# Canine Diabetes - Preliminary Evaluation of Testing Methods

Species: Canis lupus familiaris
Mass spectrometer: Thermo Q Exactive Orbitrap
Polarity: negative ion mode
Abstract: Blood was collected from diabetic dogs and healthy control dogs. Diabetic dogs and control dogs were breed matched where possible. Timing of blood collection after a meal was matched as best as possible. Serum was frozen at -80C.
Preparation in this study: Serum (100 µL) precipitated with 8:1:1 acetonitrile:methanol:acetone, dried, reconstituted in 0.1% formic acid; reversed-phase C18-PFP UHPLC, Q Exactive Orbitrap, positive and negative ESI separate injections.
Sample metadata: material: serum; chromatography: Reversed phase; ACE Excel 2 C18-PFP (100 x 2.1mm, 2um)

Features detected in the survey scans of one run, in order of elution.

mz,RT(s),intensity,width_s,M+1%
265.000,355,5.3e4,11,-
201.040,356,1.3e5,11,-
221.010,356,4.8e4,10,-
229.033,358,2.0e5,6,11
247.013,358,1.8e5,6,9
115.040,358,1.2e5,7,-
175.014,358,1.2e5,6,-
291.003,358,7.5e4,6,-
257.100,358,5.2e4,4,-
253.030,358,4.7e4,6,-
157.048,358,4.4e4,5,-
315.001,358,4.1e4,6,-
334.994,358,3.9e4,6,-
177.011,358,3.7e4,6,-
216.980,358,3.5e4,7,-
170.833,358,3.5e4,18,-
71.050,359,6.6e4,6,-
176.039,359,6.1e4,6,-
243.135,359,5.0e4,5,-
160.842,359,3.0e5,19,-
316.078,359,2.8e5,3,15
149.009,359,7.6e4,47,-
362.084,359,3.5e4,3,-
162.839,360,3.0e5,19,-
131.035,360,2.9e5,7,-
164.836,360,8.4e4,19,-
87.045,360,6.2e4,6,-
273.146,360,5.5e4,4,-
264.091,361,8.5e4,3,-
101.007,361,6.2e4,61,-
172.109,362,6.1e4,2,-
310.932,362,3.4e4,7,-
230.013,363,5.3e4,8,-
92.007,365,1.6e5,97,-
485.012,366,5.7e4,3,-
447.038,366,3.2e4,5,-
625.153,367,5.2e5,3,-
269.089,367,4.6e5,3,11
208.065,367,4.1e5,6,-
397.031,367,3.9e5,4,18
381.067,367,2.8e5,3,-
571.131,367,2.7e5,3,-
325.032,367,2.6e5,5,13
368.085,367,2.5e5,3,-
365.051,367,2.4e5,3,-
311.063,367,2.2e5,3,-
619.107,367,2.1e5,3,-
403.074,367,1.3e5,3,-
403.048,367,1.3e5,5,-
647.132,367,1.2e5,3,-
352.090,367,1.1e5,3,-
330.069,367,1.0e5,3,-
284.076,367,8.9e4,3,-
365.085,367,8.8e4,3,-
115.015,367,8.5e4,84,-
413.004,367,8.5e4,3,-
158.009,367,8.4e4,52,-
155.010,367,8.4e4,45,-
247.047,367,8.4e4,3,-
134.023,367,7.7e4,3,-
375.079,367,6.9e4,3,-
425.057,367,5.4e4,3,-
593.113,367,5.2e4,3,-
283.068,367,4.9e4,3,-
147.030,367,4.8e4,25,-
465.019,367,4.7e4,5,-
383.096,367,4.5e4,3,-
163.025,367,4.0e4,5,-
491.028,367,3.8e4,3,-
351.034,367,3.5e4,3,-
112.004,368,1.9e5,72,-
441.021,368,1.0e5,5,-
230.956,368,5.5e4,8,-
89.075,368,5.2e4,5,-
191.020,368,4.0e4,5,-
127.999,368,7.1e4,50,-
148.025,369,1.5e5,58,-
160.026,369,1.0e5,12,-
146.010,369,1.0e5,61,-
115.999,369,8.8e4,66,-
201.015,369,6.9e4,51,-
211.981,369,5.7e4,65,-
231.026,369,5.2e4,42,-
185.020,369,4.6e4,44,-
103.015,370,1.4e5,95,-
232.974,370,6.4e4,6,-
176.039,370,5.3e4,3,-
180.900,370,4.8e4,7,-
310.932,370,4.6e4,5,-
130.051,370,3.3e4,9,-
284.918,371,4.2e4,49,-
181.037,372,9.8e4,4,-
159.066,373,2.5e5,4,-
169.098,373,9.7e4,5,-
142.087,373,6.8e4,5,-
97.065,373,5.9e4,3,-
350.072,374,4.4e5,3,-
318.061,374,4.2e5,3,-
114.020,375,2.8e5,89,-
132.995,375,1.7e5,4,-
310.002,375,1.3e5,5,15
144.030,375,9.8e4,71,-
210.972,375,9.7e4,4,-
187.036,375,9.4e4,52,-
117.019,375,8.7e4,42,-
226.072,375,8.5e4,4,-
100.988,375,7.8e4,12,-
217.030,375,6.7e4,5,-
429.075,375,5.7e4,3,-
204.980,375,5.6e4,25,-
266.945,375,4.3e4,5,-
564.193,375,4.0e4,3,-
288.073,375,3.9e4,3,-
115.004,375,3.7e4,34,-
289.945,375,3.6e4,5,-
445.120,375,3.6e4,3,-
288.949,375,3.4e4,3,-
170.092,376,4.3e5,4,-
103.003,376,3.6e5,64,-
97.004,376,2.1e5,5,-
138.031,376,2.1e5,52,-
148.955,376,1.8e5,5,-
300.047,376,1.7e5,5,11
180.067,376,1.4e5,5,-
316.067,376,1.3e5,4,-
102.019,376,1.3e5,81,-
362.017,376,1.2e5,5,-
169.025,376,1.1e5,65,-
139.015,376,1.0e5,70,-
238.079,376,9.9e4,4,-
142.015,376,9.7e4,61,-
338.019,376,9.1e4,5,-
79.957,376,6.9e4,4,-
276.955,376,5.8e4,6,-
413.103,376,5.3e4,3,-
284.001,376,5.0e4,5,-
276.049,376,4.8e4,5,-
247.029,376,4.6e4,4,-
124.016,376,4.5e4,7,-
307.986,376,4.4e4,6,-
222.030,376,4.1e4,5,-
147.046,376,3.7e4,3,-
105.019,376,3.5e4,71,-
131.999,376,3.4e4,4,-
368.034,376,3.2e4,6,-
272.052,376,3.2e4,19,-
286.984,377,2.1e5,6,9
217.989,377,1.9e5,5,-
330.974,377,1.5e5,6,-
132.030,377,1.5e5,89,-
157.025,377,1.4e5,74,-
126.020,377,8.1e4,76,-
208.976,377,4.7e4,7,-
299.973,377,4.3e4,5,-
236.060,377,4.2e4,10,-
109.004,377,3.8e4,58,-
148.944,377,5.8e4,58,-
348.955,377,3.2e4,7,-
159.030,378,7.7e4,5,-
246.098,378,6.9e4,3,-
199.981,378,5.7e4,71,-
268.953,378,4.3e4,44,-
161.082,378,3.3e4,3,-
141.019,379,4.1e5,4,-
209.007,379,1.1e5,4,-
305.054,379,9.9e4,2,-
203.002,379,8.4e4,7,-
97.029,379,3.9e4,4,-
88.966,380,1.2e5,12,-
92.025,381,1.9e5,29,-
89.075,381,5.4e4,4,-
368.071,381,4.9e5,3,-
390.079,381,3.4e5,3,-
292.052,381,2.4e5,3,-
412.061,381,1.8e5,3,-
206.997,381,8.5e4,5,-
346.089,382,2.4e5,4,-
326.124,382,1.1e5,5,-
317.073,382,3.9e4,5,-
159.078,383,2.0e5,3,-
116.072,383,1.7e5,3,-
164.035,383,3.2e4,4,-
278.065,384,1.1e5,3,-
220.976,385,1.1e5,5,-
229.033,385,4.0e5,3,-
220.065,385,1.5e5,5,-
273.023,385,1.0e5,3,-
291.003,385,8.2e4,3,-
219.005,385,6.8e4,3,-
157.012,385,5.9e4,4,-
297.020,385,4.9e4,3,-
156.067,387,9.3e4,16,-
294.066,388,5.9e4,3,30
144.067,388,3.2e4,7,-
171.041,389,1.3e5,61,-
202.018,389,9.5e4,4,-
86.024,389,7.4e4,85,-
208.917,389,5.5e4,75,-
88.899,389,4.2e4,7,-
145.026,389,4.1e4,71,-
